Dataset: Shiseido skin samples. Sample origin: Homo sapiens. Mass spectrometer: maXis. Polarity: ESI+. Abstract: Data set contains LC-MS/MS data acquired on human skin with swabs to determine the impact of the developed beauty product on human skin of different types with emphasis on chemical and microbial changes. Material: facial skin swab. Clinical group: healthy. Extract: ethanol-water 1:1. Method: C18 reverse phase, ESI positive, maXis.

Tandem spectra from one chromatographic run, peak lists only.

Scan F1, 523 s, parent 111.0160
strong (>30%): 99.5105 108.5171
medium (5-30%): 102.1930

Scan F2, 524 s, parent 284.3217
strong (>30%): 80.9528 90.9747 139.1137 192.8689 213.1111 233.8966 243.1150 243.8833 254.0970 256.8860 261.8893 262.8972 267.1896 282.2729
medium (5-30%): 195.1984

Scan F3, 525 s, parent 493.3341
strong (>30%): 184.8880 194.0788 273.0489 308.9037 327.2524 350.2336 374.7837 486.1216
medium (5-30%): 112.1029 146.0685 201.2029 245.1118 310.8304 320.7487 328.2580 329.2540 421.8086 491.3587

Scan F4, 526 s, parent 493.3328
strong (>30%): 327.2523
medium (5-30%): 96.0041 114.0910 162.9016 237.9001 299.0692 328.2587 329.2555 330.9868 365.1617 424.7542 465.7834 471.1760 477.8126
weak (<5%): 159.0985 300.8153

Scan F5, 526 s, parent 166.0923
strong (>30%): 124.0857 125.0829 150.0670 150.1500

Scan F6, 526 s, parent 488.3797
strong (>30%): 327.2566
medium (5-30%): 99.1148 124.9898 127.1115 205.1916 214.9202 217.7741 240.9204 302.8244 318.7881 319.0146 328.2599 354.8180 373.0078 379.8079 381.8015 453.3150 485.3547

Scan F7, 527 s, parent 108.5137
strong (>30%): 88.7615

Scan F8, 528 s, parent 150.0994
strong (>30%): 116.9707 150.0987
medium (5-30%): 109.0796

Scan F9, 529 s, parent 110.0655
strong (>30%): 94.0748

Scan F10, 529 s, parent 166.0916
strong (>30%): 124.0865 148.0868 149.0675
medium (5-30%): 124.1484

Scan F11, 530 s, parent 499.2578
strong (>30%): 192.0951 204.0811 284.8107 302.8405 452.7213 483.3786 497.3943
medium (5-30%): 227.1648 473.2072

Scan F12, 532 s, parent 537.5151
strong (>30%): 282.2805
medium (5-30%): 281.2930 283.2802 284.2843 299.3068
weak (<5%): 254.2518 285.2910 310.3089

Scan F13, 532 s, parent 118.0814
strong (>30%): 96.6068

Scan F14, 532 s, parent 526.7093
strong (>30%): 190.9023 206.9292 255.2328
medium (5-30%): 188.9050 191.8993 208.9095 209.9103 241.0903 245.2225 245.8336 286.8169 385.7477 422.8010 488.3799 525.0580

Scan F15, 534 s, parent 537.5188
strong (>30%): 282.2776
medium (5-30%): 281.2925 283.2806 299.3068
weak (<5%): 300.3068

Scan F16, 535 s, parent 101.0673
strong (>30%): 101.0702
medium (5-30%): 100.0615

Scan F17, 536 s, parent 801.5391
strong (>30%): 117.0898 139.0853 172.9408 227.2002 359.8149 363.1068 391.0269 559.5092 559.9858 601.3868 661.4465 757.5016 778.5488 798.6089 799.6212
medium (5-30%): 117.0027 329.1033 602.4576

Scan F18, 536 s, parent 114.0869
strong (>30%): 114.0897
weak (<5%): 112.4185

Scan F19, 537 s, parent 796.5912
strong (>30%): 227.1978
medium (5-30%): 101.0935 175.1317 190.9011 192.8949 229.2077 282.8209 351.0676 456.7339 540.6664 559.5153 578.8123 610.6746 632.5933 685.4659 730.8644 776.7893 793.5274

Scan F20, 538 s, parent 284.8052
strong (>30%): 101.1043 161.0653 229.0700 233.8971 261.8930 262.8936 279.9181 280.9186 281.7495
medium (5-30%): 129.0532 163.9394 283.1548

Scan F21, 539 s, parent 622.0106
strong (>30%): 89.0582 99.0792 190.8977 203.1742 228.0797 229.9707 232.9217 247.9417 268.9182 269.9974 284.8151 320.8502 334.2761 393.9764 416.7207 452.7174 540.0140 614.4764

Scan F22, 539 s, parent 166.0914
strong (>30%): 124.0870 151.0844
medium (5-30%): 139.0058

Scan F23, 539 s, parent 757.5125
strong (>30%): 107.9645 135.1101 167.0584 190.9066 227.2014 229.1089 233.0756 282.8263 284.0706 287.8410 404.2397 419.9859 454.7494 503.1041 546.6575 574.9003 698.3898 715.4194

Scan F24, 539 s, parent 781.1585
strong (>30%): 157.1127 167.0590 267.0075 289.0982 301.0699 356.0703 363.0343 371.0996 431.0876 446.1249 479.2616 495.2966 506.3030 560.6686 610.7681 682.9389 688.9066 779.2452

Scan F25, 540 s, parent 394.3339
strong (>30%): 163.1422 315.1234 322.2579 323.2606 355.1432 378.1201 392.2060
medium (5-30%): 362.8339 373.2032

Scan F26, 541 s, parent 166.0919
strong (>30%): 124.0858 166.0948
medium (5-30%): 109.0400 123.0886 125.0879

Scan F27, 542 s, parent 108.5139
strong (>30%): 100.5103

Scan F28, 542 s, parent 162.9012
strong (>30%): 120.0759 133.9748

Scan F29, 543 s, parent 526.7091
strong (>30%): 190.9005 208.9091
medium (5-30%): 139.1465 162.9049 190.9693 209.9110 249.1626 261.1114 291.8167 316.1057 337.9477 342.7781 377.0216 405.8747 409.3322 412.9176 511.1874 523.8724

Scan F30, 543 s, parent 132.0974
strong (>30%): 86.0959 97.0090 132.1012
medium (5-30%): 86.1118 117.9500

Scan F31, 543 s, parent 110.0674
strong (>30%): 109.0750 110.0715
medium (5-30%): 109.0913 110.0215 110.1240

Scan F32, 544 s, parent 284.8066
strong (>30%): 95.0483 191.1703 209.8965 238.8741 243.8814 244.1067 261.8911 261.9338 263.8906 279.9057 283.2818
medium (5-30%): 99.1231 220.9374

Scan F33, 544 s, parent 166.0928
strong (>30%): 124.0831 124.1044

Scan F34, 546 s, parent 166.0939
strong (>30%): 83.0608 124.0892 149.0824

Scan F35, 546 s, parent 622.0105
strong (>30%): 122.0764 191.0335 216.9187 227.2030 290.8162 374.9534 385.1747 413.9767 540.0027 558.0095 619.4130
medium (5-30%): 208.9688 287.0802 289.9462 291.9333 370.1161 445.2237 477.9903

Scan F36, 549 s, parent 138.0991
strong (>30%): 122.1025 138.1014

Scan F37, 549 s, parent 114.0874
strong (>30%): 114.0898
medium (5-30%): 96.0402 97.0643

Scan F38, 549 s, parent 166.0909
strong (>30%): 85.0731 124.0842 125.1000 150.0485

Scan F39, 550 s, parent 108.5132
strong (>30%): 97.7815

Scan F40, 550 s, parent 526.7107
strong (>30%): 190.9048 208.9122
medium (5-30%): 107.9685 188.9142 191.8966 206.9174 211.1974 216.9229 289.1015 293.2221 358.8071 440.9668 496.8275
weak (<5%): 279.1841

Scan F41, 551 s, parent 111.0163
strong (>30%): 84.9446 101.9697 109.0192
medium (5-30%): 109.1339

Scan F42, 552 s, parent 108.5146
strong (>30%): 89.0006

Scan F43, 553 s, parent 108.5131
strong (>30%): 107.9839 108.0524 108.0790

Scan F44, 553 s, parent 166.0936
strong (>30%): 166.0968
medium (5-30%): 124.0824 125.0843

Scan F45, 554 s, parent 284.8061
strong (>30%): 128.9628 184.8824 204.1119 216.9196 233.9026 249.1378 261.9009 266.8458 279.9066 281.8973
medium (5-30%): 98.9599 203.2321 216.1152 218.9245 245.8831 251.9088 273.2847

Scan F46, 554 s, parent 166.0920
strong (>30%): 124.0842 166.0934
medium (5-30%): 106.0342 110.0690 125.0774 139.0945 148.0887

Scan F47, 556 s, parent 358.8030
strong (>30%): 156.9959 189.0541 190.8956 208.9266 261.2590
medium (5-30%): 190.9271

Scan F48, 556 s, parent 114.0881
strong (>30%): 114.0894
medium (5-30%): 114.0574
weak (<5%): 112.7582 114.3812

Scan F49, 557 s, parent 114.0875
strong (>30%): 114.0913
medium (5-30%): 96.0798

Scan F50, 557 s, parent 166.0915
strong (>30%): 125.0786 148.0909

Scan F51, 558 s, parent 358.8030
strong (>30%): 190.8978 357.1558
medium (5-30%): 80.9448 163.0748 188.9079 191.9040 223.0525 270.8878 303.1871 357.2245

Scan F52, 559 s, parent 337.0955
strong (>30%): 167.9207 190.9016 191.8966 206.1795 277.1170 279.0238 335.1896
medium (5-30%): 335.4164

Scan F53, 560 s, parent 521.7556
strong (>30%): 190.9002
medium (5-30%): 140.9012 176.0655 182.8729 191.0267 191.9019 208.9085 371.2104 384.2630 453.2191 512.3815

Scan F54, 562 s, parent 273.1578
strong (>30%): 207.0184 214.1038 237.1824 271.1562
medium (5-30%): 223.8537

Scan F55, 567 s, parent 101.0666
strong (>30%): 101.0704
medium (5-30%): 100.5096
weak (<5%): 101.1122 101.1661

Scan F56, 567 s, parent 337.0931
strong (>30%): 101.0690 190.8775 291.1458 294.1506 296.9676 335.1048 335.2512

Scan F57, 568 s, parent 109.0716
strong (>30%): 109.0753
medium (5-30%): 98.0047

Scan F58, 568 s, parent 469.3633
strong (>30%): 302.8930 303.8799 333.9741 364.9033 395.0588 405.9796 427.0028 467.3680
medium (5-30%): 182.8574 421.2295 439.4550

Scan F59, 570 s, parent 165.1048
strong (>30%): 124.0848 125.0784

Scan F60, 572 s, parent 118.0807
strong (>30%): 118.0854

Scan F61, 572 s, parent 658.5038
strong (>30%): 497.3816 498.3870
medium (5-30%): 173.1521 209.1319 459.9376 499.3874
weak (<5%): 107.9667 239.9501 289.0801 388.7416 495.1298 497.5363 498.1110 538.7800 653.3450 656.3013

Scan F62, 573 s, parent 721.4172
strong (>30%): 663.4772
medium (5-30%): 80.9474 175.1336 176.0648 313.2303 371.2386 384.8377 388.7473 487.3159 496.0949 505.4318 552.8770 615.6572 622.7256 664.4838 675.8686 710.2574 718.9598

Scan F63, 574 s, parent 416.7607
strong (>30%): 80.9452 188.9681 402.2980
medium (5-30%): 167.0329 184.8940 190.9037 222.9762 246.8693 248.8589 263.8801 270.9752 288.9734 415.2380

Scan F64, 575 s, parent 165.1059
strong (>30%): 124.0775 146.9403 147.0932

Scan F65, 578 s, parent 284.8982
strong (>30%): 80.9466 90.9748 116.9735 141.0961 185.0641 216.9303 254.1553 259.1485 260.9531 261.8932 262.8839 279.9060 280.9019 281.9039 283.1691 283.2380
medium (5-30%): 245.7198 248.2562

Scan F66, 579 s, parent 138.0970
strong (>30%): 111.0933

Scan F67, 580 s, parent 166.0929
strong (>30%): 124.0873 137.1073 147.0886 150.0455
medium (5-30%): 109.0729

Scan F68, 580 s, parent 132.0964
strong (>30%): 86.0948 100.0055 110.0137 111.0218

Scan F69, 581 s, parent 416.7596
strong (>30%): 80.9437 415.2092 415.2510
medium (5-30%): 90.9757 107.9650 208.9103 210.9308 248.9251 256.9868 278.9113 279.9363 299.1139 372.1666

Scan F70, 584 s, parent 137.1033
strong (>30%): 123.0755 137.1067

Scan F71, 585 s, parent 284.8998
strong (>30%): 80.9435 90.9742 99.0784 204.8912 212.1179 216.0957 216.9214 268.0771 279.9106 283.1150
medium (5-30%): 112.9883 161.1868

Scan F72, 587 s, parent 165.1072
strong (>30%): 124.0845 148.0884 149.0743
medium (5-30%): 120.0247 127.0289

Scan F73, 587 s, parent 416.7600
strong (>30%): 80.9455 190.9041 217.0884 297.9492 414.2341
medium (5-30%): 82.9458 173.2037 180.9069 188.1359 212.0019 248.0881 250.9991 370.7890

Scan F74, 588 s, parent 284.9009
strong (>30%): 109.0969 189.1013 234.0418 256.8893 259.8930 267.1921 269.0015 283.1773 284.9047
medium (5-30%): 148.0281 185.9731 217.2201 269.8510
